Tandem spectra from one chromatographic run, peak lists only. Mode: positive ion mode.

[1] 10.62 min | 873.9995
[263.2367,3];[369.3500,7];[573.4728,3];[573.4927,5];[574.4896,18];[574.5203,4]
[575.5091,67];[576.5087,100];[577.5129,10];[577.5355,6];[578.5259,4];[591.5385,10]
[599.5003,19];[600.5082,69];[601.5211,19];[601.5460,5];[602.5126,7];[602.5328,10]
[786.6035,3];[838.7389,8];[856.7424,35];[856.8444,5]

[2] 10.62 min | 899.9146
[576.5121,6];[577.5248,5];[578.5095,5];[578.5323,12];[599.5034,39];[600.5084,51]
[600.5983,6];[600.6190,5];[601.5233,44];[602.5220,100];[603.5236,7];[626.5154,8]
[864.7253,3];[882.7632,59];[882.8801,12]

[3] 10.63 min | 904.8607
[575.5023,5];[576.5077,2];[577.5099,4];[578.5244,3];[579.5262,4];[601.5204,14]
[602.5241,43];[603.5302,71];[604.5395,88];[605.5439,100];[606.5552,39];[607.5595,45]
[630.5565,6];[631.5604,10];[869.7881,3];[887.7991,21];[901.9357,3]

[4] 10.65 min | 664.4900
[367.3290,6];[369.3499,100];[439.1945,8];[495.2453,7];[495.2680,5];[496.2733,17]
[551.3504,20];[552.3185,3];[552.3300,6];[552.3411,4];[608.3829,18];[629.5244,6]
[646.6329,6];[647.5369,5];[647.5834,6];[647.6788,4];[664.4993,11]

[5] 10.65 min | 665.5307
[259.2383,6];[287.2734,3];[367.3371,2];[369.3517,100];[370.3487,27];[370.3713,2]
[648.5419,4]

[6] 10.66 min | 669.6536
[161.1337,2];[162.1352,2];[369.3523,25];[370.3559,79];[371.3601,100];[372.3635,47]

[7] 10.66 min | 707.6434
[59.0622,19];[384.3641,2];[385.3756,3];[671.5696,10];[671.6021,2];[690.6940,2]
[690.7476,7];[707.6420,100]

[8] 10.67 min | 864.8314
[551.5046,5];[563.5019,19];[565.5189,100];[577.5187,90];[579.5341,7];[591.5342,97]
[593.5535,2];[605.5502,14];[847.7781,3]

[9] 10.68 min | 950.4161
[301.1395,3];[599.4907,1];[599.5174,2];[603.5295,2];[603.5496,1];[605.5477,3]
[612.8893,2];[613.8861,23];[627.5407,1];[629.5530,3];[631.5757,2];[644.9402,4]
[645.9520,38];[646.9329,1];[646.9561,2];[651.5262,2];[651.5527,1];[653.5520,3]
[933.7668,2];[950.4103,100]

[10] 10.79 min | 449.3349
[59.0622,49];[59.0852,2];[102.1288,6];[170.1305,2];[171.1547,2];[325.2155,1]
[449.3403,100]

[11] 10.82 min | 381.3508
[60.0834,5];[102.1286,100];[103.1313,38];[109.0995,2];[133.1027,2];[135.1151,2]
[147.1150,5];[159.1165,3];[161.1351,4];[163.1480,2];[173.1315,2];[203.1796,3]
[215.1777,3];[229.1978,3];[257.2262,2];[271.2402,3];[283.2447,2];[381.3540,79]

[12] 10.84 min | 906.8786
[576.5161,4];[577.5182,34];[578.5261,4];[579.5277,5];[603.5321,16];[604.5403,53]
[605.5459,79];[606.5552,74];[607.5604,100];[608.5745,10];[609.5703,11];[631.5710,2]
[632.5710,8];[633.5805,30];[889.8176,6]

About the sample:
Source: Homo sapiens
Study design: Plasma from patients in an intensive weight management clinic was profiled by untargeted metabolomics. Patients differed in glycemic status (normoglycemic, pre-diabetic, diabetic) and in the presence of neuropathy. The design supports comparing these groups.
Clinical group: Pre-diabetic
Neuropathy: no neuropathy
Material: plasma
Method: reversed-phase LC-MS QTOF positive mode
Project: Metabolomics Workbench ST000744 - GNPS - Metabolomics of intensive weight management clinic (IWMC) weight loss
